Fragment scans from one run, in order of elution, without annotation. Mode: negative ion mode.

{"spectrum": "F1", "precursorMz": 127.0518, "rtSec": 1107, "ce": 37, "mz": [126.9051, 127.0494], "RelativeIntensity": [1000, 7]}

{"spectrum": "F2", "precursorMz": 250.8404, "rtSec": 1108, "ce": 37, "mz": [100.9460, 126.9051, 250.8411], "RelativeIntensity": [1000, 138, 158]}

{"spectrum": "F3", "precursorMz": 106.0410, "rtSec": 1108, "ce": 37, "mz": [65.0144, 76.3006, 79.1217, 92.4135, 99.8517, 106.0412], "RelativeIntensity": [298, 33, 35, 36, 41, 1000]}

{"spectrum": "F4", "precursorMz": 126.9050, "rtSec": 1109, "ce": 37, "mz": [126.9051], "RelativeIntensity": [1000]}

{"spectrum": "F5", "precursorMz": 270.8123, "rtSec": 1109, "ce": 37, "mz": [126.9051, 270.8144], "RelativeIntensity": [1000, 28]}

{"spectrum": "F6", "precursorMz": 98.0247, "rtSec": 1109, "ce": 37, "mz": [63.5218, 64.2116, 68.3843, 77.9752, 88.2093, 90.8680, 98.0247], "RelativeIntensity": [462, 478, 433, 525, 445, 455, 1000]}

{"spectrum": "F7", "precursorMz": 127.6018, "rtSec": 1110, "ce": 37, "mz": [72.0019, 104.0511, 125.8888], "RelativeIntensity": [905, 887, 1000]}

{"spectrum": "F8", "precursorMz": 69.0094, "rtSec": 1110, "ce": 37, "mz": [51.0067, 61.6871, 69.0094], "RelativeIntensity": [51, 34, 1000]}

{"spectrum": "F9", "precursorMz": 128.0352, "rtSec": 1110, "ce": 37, "mz": [68.1905, 70.5695, 71.8534, 95.6538, 128.0353], "RelativeIntensity": [71, 72, 206, 70, 1000]}

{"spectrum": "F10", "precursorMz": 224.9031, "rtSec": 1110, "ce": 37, "mz": [126.9051, 224.9037], "RelativeIntensity": [1000, 29]}

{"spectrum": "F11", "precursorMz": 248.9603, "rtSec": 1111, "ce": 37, "mz": [98.9490, 112.9857, 126.9050], "RelativeIntensity": [1000, 53, 96]}

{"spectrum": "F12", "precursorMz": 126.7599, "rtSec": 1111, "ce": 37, "mz": [126.9051], "RelativeIntensity": [1000]}

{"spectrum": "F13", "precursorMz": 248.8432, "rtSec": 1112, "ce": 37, "mz": [98.9491, 112.9857, 126.9052, 248.8434], "RelativeIntensity": [1000, 80, 99, 160]}

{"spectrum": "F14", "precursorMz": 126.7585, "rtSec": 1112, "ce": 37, "mz": [126.9050, 127.0491], "RelativeIntensity": [1000, 5]}

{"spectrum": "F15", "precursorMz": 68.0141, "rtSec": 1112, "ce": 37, "mz": [50.0034, 52.7723, 55.6575, 58.3687, 68.0142], "RelativeIntensity": [888, 22, 20, 21, 1000]}

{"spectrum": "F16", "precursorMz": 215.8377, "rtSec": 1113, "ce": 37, "mz": [72.0919, 79.8893, 126.9049, 215.8377], "RelativeIntensity": [47, 30, 729, 1000]}

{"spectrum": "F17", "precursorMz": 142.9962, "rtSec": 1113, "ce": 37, "mz": [61.1223, 66.5531, 75.0086, 86.6344, 114.1146], "RelativeIntensity": [80, 80, 1000, 82, 86]}

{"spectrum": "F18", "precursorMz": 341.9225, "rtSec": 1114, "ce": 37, "mz": [58.3681, 71.5316, 126.9050, 135.8835, 137.2395, 227.3411], "RelativeIntensity": [32, 97, 1000, 23, 22, 23]}

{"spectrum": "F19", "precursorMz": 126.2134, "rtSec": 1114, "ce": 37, "mz": [52.2403, 83.1912, 126.2173], "RelativeIntensity": [295, 306, 1000]}

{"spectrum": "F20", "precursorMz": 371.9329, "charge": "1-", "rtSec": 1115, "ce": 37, "mz": [126.9049], "RelativeIntensity": [1000]}

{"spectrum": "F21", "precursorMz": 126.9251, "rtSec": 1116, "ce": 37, "mz": [126.9051], "RelativeIntensity": [1000]}

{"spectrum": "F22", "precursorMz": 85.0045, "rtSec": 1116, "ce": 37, "mz": [57.9932, 72.5534, 85.0043], "RelativeIntensity": [67, 10, 1000]}

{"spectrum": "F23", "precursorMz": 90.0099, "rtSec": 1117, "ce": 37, "mz": [64.1582, 70.8323, 90.0097], "RelativeIntensity": [155, 159, 1000]}

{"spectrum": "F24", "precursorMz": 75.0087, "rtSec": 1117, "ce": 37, "mz": [71.2626, 72.9930, 75.0087], "RelativeIntensity": [15, 73, 1000]}

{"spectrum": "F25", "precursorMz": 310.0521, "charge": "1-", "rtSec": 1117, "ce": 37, "mz": [59.0032, 91.9522, 102.0560, 126.9048, 170.0437, 174.0777], "RelativeIntensity": [163, 162, 1000, 707, 633, 715]}

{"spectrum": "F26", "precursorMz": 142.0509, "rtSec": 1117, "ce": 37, "mz": [54.8050, 62.9362, 67.7258, 76.8548, 94.2350, 111.8081], "RelativeIntensity": [743, 1000, 715, 738, 765, 739]}

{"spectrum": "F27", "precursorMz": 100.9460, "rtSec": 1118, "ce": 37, "mz": [84.9512, 100.9461], "RelativeIntensity": [40, 1000]}

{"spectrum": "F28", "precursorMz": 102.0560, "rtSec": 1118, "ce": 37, "mz": [70.3255, 71.2268, 87.9027, 102.0561], "RelativeIntensity": [147, 928, 144, 1000]}

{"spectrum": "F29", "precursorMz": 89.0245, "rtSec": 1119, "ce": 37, "mz": [62.0241, 72.7543, 89.0245], "RelativeIntensity": [83, 89, 1000]}

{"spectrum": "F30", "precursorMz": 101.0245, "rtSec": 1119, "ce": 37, "mz": [84.9512], "RelativeIntensity": [1000]}

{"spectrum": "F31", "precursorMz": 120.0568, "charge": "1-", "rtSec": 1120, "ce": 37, "mz": [58.4169, 72.6893, 77.2145, 120.0569], "RelativeIntensity": [46, 52, 42, 1000]}

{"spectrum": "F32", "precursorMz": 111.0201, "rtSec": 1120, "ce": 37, "mz": [71.2153, 111.0199], "RelativeIntensity": [493, 1000]}

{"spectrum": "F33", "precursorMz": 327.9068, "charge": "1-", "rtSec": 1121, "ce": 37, "mz": [70.9885, 70.9925, 126.9050], "RelativeIntensity": [20, 21, 1000]}

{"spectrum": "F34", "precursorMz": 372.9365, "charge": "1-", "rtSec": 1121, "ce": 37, "mz": [56.1558, 71.1042, 93.6960, 126.9052, 130.7817, 188.2103], "RelativeIntensity": [22, 126, 23, 1000, 26, 21]}

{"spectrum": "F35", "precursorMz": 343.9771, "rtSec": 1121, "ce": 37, "mz": [64.6402, 98.9492, 192.0807, 207.3664, 331.0622], "RelativeIntensity": [136, 1000, 130, 130, 143]}

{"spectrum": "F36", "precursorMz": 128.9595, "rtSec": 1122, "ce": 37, "mz": [60.4968, 60.7592, 64.7875, 67.9721, 72.5956, 79.2976, 96.1014, 98.5025], "RelativeIntensity": [803, 877, 1000, 792, 949, 740, 877, 927]}

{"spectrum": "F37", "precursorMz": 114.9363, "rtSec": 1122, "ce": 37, "mz": [74.0111, 111.0627, 114.9362], "RelativeIntensity": [35, 32, 1000]}

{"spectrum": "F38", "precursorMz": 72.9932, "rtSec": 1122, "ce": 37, "mz": [54.9863, 72.9930], "RelativeIntensity": [635, 1000]}

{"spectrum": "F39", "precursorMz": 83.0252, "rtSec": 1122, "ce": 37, "mz": [83.0251], "RelativeIntensity": [1000]}

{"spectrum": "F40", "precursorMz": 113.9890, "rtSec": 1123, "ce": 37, "mz": [60.0472, 72.5507, 73.8220, 77.7812], "RelativeIntensity": [581, 1000, 592, 620]}

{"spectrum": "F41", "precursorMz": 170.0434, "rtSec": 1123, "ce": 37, "mz": [66.9615, 97.7927, 102.0560, 116.4393, 120.6951, 124.2005], "RelativeIntensity": [61, 58, 1000, 48, 47, 53]}

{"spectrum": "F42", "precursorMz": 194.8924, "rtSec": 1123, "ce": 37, "mz": [126.9051, 194.8925], "RelativeIntensity": [1000, 34]}

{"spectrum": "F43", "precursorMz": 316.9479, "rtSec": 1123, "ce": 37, "mz": [94.9433, 112.9858, 126.9052], "RelativeIntensity": [50, 1000, 472]}

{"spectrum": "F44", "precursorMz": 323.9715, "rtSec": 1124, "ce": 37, "mz": [62.9774, 79.0211, 104.0155, 126.9051, 151.8089, 174.0775, 251.0281, 251.9503, 290.0995], "RelativeIntensity": [30, 36, 33, 1000, 31, 46, 36, 45, 35]}

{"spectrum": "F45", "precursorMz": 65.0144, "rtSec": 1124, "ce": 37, "mz": [64.0067, 65.0145], "RelativeIntensity": [64, 1000]}

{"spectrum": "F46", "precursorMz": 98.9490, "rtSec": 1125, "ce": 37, "mz": [82.9542, 98.9491], "RelativeIntensity": [44, 1000]}

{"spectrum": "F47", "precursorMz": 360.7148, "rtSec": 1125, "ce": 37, "mz": [80.4613, 116.3331, 126.9050, 132.3277, 142.6989, 169.1044, 360.7154], "RelativeIntensity": [63, 62, 1000, 59, 63, 61, 788]}

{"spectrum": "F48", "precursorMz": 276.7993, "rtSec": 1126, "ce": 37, "mz": [126.9051, 276.7996], "RelativeIntensity": [895, 1000]}

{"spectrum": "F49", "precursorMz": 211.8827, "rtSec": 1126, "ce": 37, "mz": [62.0224, 126.9051, 138.8984, 211.8828], "RelativeIntensity": [30, 1000, 28, 55]}

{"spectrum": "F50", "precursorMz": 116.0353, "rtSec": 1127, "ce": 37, "mz": [65.0144, 89.0145, 114.0456], "RelativeIntensity": [60, 1000, 60]}

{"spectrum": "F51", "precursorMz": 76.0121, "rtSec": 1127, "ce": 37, "mz": [50.1698, 51.8762, 65.9147, 66.3714, 76.0123], "RelativeIntensity": [128, 163, 118, 115, 1000]}

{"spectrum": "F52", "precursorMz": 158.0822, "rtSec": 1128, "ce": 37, "mz": [72.0455, 96.9848, 158.0827], "RelativeIntensity": [1000, 233, 563]}

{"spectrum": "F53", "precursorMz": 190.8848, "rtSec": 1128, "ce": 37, "mz": [60.8584, 72.3759, 76.5071, 110.7614, 136.8851, 174.8901, 190.8849], "RelativeIntensity": [30, 41, 28, 27, 29, 386, 1000]}

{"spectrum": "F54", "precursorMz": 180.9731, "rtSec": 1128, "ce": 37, "mz": [50.8978, 63.4228, 68.4525, 71.2677, 71.3701, 112.9856, 156.5338], "RelativeIntensity": [83, 76, 80, 95, 84, 1000, 89]}

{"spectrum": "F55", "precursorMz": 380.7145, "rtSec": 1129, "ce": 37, "mz": [126.9051, 380.7148], "RelativeIntensity": [1000, 140]}

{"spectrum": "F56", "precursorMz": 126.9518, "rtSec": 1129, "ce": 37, "mz": [126.9051, 127.0497], "RelativeIntensity": [1000, 7]}

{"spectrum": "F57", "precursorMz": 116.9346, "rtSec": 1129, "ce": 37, "mz": [73.0295, 78.9025, 84.9567, 90.0097, 93.9613, 116.9349], "RelativeIntensity": [800, 92, 92, 327, 74, 1000]}

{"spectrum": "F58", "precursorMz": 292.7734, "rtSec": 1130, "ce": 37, "mz": [126.9051, 292.7737], "RelativeIntensity": [1000, 430]}

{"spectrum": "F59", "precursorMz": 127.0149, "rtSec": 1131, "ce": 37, "mz": [126.9051, 127.0498], "RelativeIntensity": [1000, 6]}

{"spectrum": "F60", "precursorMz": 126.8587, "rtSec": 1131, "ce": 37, "mz": [126.9051, 127.0489], "RelativeIntensity": [1000, 10]}

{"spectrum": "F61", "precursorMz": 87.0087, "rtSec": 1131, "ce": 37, "mz": [63.1421, 74.6330], "RelativeIntensity": [1000, 734]}

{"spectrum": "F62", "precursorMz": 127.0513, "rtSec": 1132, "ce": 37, "mz": [126.9051], "RelativeIntensity": [1000]}

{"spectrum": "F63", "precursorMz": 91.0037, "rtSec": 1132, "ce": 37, "mz": [72.5516], "RelativeIntensity": [1000]}

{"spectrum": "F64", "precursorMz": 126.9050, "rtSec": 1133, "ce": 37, "mz": [126.9050], "RelativeIntensity": [1000]}

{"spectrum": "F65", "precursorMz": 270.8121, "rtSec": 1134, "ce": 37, "mz": [73.0393, 126.9050], "RelativeIntensity": [22, 1000]}

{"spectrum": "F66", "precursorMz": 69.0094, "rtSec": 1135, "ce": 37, "mz": [51.0065, 69.0094], "RelativeIntensity": [36, 1000]}

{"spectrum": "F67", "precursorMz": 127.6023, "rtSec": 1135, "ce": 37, "mz": [89.1166, 97.9040], "RelativeIntensity": [783, 1000]}

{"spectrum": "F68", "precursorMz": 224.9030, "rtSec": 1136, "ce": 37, "mz": [72.3345, 126.9051], "RelativeIntensity": [21, 1000]}

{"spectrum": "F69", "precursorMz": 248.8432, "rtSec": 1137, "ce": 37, "mz": [98.9490, 112.9856, 126.9050, 248.8435], "RelativeIntensity": [1000, 75, 97, 178]}

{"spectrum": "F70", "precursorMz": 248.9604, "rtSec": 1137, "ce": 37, "mz": [98.9491, 112.9858, 126.9052], "RelativeIntensity": [1000, 72, 118]}

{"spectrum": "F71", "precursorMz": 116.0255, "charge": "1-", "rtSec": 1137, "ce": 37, "mz": [60.6600, 71.9571, 73.0296, 90.0099, 96.3059], "RelativeIntensity": [95, 92, 1000, 403, 113]}

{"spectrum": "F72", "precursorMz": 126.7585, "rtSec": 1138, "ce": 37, "mz": [126.9052, 127.0500], "RelativeIntensity": [1000, 7]}

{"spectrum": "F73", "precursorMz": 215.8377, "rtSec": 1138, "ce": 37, "mz": [51.6843, 62.2946, 71.1111, 83.5645, 95.3461, 126.9052, 187.8556, 215.8378], "RelativeIntensity": [20, 22, 134, 21, 22, 537, 25, 1000]}

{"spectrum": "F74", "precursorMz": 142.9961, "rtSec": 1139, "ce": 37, "mz": [75.0088, 88.1495, 123.3606, 124.1355], "RelativeIntensity": [1000, 70, 85, 92]}

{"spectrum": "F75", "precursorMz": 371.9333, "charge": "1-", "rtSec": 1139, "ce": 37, "mz": [126.9051], "RelativeIntensity": [1000]}

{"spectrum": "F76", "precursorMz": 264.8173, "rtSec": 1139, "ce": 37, "mz": [59.0591, 98.9491, 112.9862, 126.9052, 264.8174], "RelativeIntensity": [24, 1000, 34, 729, 91]}

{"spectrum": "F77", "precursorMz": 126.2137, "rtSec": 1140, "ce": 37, "mz": [100.0299, 115.8951, 126.2145], "RelativeIntensity": [174, 189, 1000]}

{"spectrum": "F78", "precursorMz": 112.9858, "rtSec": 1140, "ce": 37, "mz": [68.9958, 69.0645, 72.3731, 84.9908], "RelativeIntensity": [1000, 46, 78, 82]}

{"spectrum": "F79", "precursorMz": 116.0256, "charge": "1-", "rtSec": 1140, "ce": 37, "mz": [58.6714, 64.4975, 75.7860, 82.2650, 89.0147, 116.0256], "RelativeIntensity": [39, 39, 40, 42, 1000, 879]}

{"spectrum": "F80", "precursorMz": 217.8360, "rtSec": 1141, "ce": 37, "mz": [54.3370, 59.2091, 65.5191, 72.3570, 103.2818, 126.9052, 153.7865, 187.0510, 217.8360], "RelativeIntensity": [55, 55, 53, 112, 58, 630, 53, 51, 1000]}

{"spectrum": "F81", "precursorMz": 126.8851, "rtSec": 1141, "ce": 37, "mz": [126.9052], "RelativeIntensity": [1000]}

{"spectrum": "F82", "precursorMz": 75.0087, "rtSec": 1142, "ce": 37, "mz": [72.9931, 75.0088], "RelativeIntensity": [63, 1000]}

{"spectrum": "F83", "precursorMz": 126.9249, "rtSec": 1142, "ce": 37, "mz": [126.9051], "RelativeIntensity": [1000]}

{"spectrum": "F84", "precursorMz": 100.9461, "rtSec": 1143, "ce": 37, "mz": [71.2612, 84.9512, 100.9461], "RelativeIntensity": [12, 43, 1000]}

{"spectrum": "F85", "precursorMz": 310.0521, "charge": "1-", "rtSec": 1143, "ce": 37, "mz": [102.0559, 126.9052, 170.0439, 174.0777], "RelativeIntensity": [1000, 398, 779, 432]}

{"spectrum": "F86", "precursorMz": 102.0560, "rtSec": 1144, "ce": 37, "mz": [56.3311, 56.3339, 57.3222, 76.1919, 95.4686, 102.0559], "RelativeIntensity": [188, 189, 222, 184, 190, 1000]}

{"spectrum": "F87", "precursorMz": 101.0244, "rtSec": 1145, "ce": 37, "mz": [84.9512], "RelativeIntensity": [1000]}

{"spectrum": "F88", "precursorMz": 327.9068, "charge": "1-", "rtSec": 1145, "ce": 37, "mz": [126.9051], "RelativeIntensity": [1000]}

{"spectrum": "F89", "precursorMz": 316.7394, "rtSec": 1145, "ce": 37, "mz": [112.9052, 112.9858, 126.9054, 316.7391], "RelativeIntensity": [34, 566, 211, 1000]}

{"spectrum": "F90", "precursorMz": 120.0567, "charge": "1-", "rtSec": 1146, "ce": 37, "mz": [81.9265, 94.0945, 120.0568], "RelativeIntensity": [54, 50, 1000]}

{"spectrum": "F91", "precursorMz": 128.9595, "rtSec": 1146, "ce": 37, "mz": [62.5769, 71.1012, 71.1053, 77.8554, 97.3890], "RelativeIntensity": [259, 1000, 527, 247, 378]}

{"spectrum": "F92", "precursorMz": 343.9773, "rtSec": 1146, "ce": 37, "mz": [73.8540, 98.9491, 123.7274, 149.5357, 156.1037, 162.9536, 169.5583, 224.3192], "RelativeIntensity": [117, 1000, 108, 106, 115, 102, 118, 97]}

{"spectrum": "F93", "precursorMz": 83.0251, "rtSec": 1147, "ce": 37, "mz": [68.2082, 70.4562, 72.5969, 83.0251], "RelativeIntensity": [19, 22, 31, 1000]}

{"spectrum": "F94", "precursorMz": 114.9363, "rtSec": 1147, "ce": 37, "mz": [51.7451, 67.4341, 71.3188, 71.3228, 73.0409, 90.4813, 97.3826, 98.4905, 109.2274, 114.9363], "RelativeIntensity": [48, 54, 98, 151, 47, 55, 71, 53, 47, 1000]}

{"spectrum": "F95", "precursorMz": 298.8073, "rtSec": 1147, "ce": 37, "mz": [76.0299, 126.9053, 168.0936, 182.1482], "RelativeIntensity": [599, 1000, 671, 766]}

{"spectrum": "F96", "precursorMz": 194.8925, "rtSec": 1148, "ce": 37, "mz": [126.9050, 194.8930], "RelativeIntensity": [1000, 45]}

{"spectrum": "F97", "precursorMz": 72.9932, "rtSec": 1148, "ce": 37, "mz": [50.7477, 63.3512, 72.9931], "RelativeIntensity": [582, 500, 1000]}

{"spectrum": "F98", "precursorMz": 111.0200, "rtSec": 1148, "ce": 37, "mz": [59.9246, 61.5008, 102.2498, 111.0200], "RelativeIntensity": [429, 532, 626, 1000]}

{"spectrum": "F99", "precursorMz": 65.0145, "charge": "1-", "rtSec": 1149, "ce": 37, "mz": [64.0067, 65.0145], "RelativeIntensity": [67, 1000]}

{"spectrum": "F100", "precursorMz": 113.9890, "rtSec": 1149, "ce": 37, "mz": [52.9900, 57.9614, 73.4651], "RelativeIntensity": [826, 864, 1000]}

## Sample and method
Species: Mus musculus
MS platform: Thermo Q Exactive Plus Orbitrap
Study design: Primary hepatocytes from GLS2 knockout and wild-type mice were compared after a glutamine-free period and 60 min of glutamine resupply. The aim was to find metabolite features altered by GLS2 loss and to test a retention time prediction model for identifying them.
This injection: material: primary hepatocytes; treatment: 5 mM glutamine resupply after glutamine-free medium; genotype: GLS2 knockout; time: 60 min after glutamine; chromatography: Other; HILICpak VT50 2D column (150 mm x 2.0 mm, 5 µm particle size, Shodex, Japan)
Project: GLS2KO vs WT mouse hepatocytes
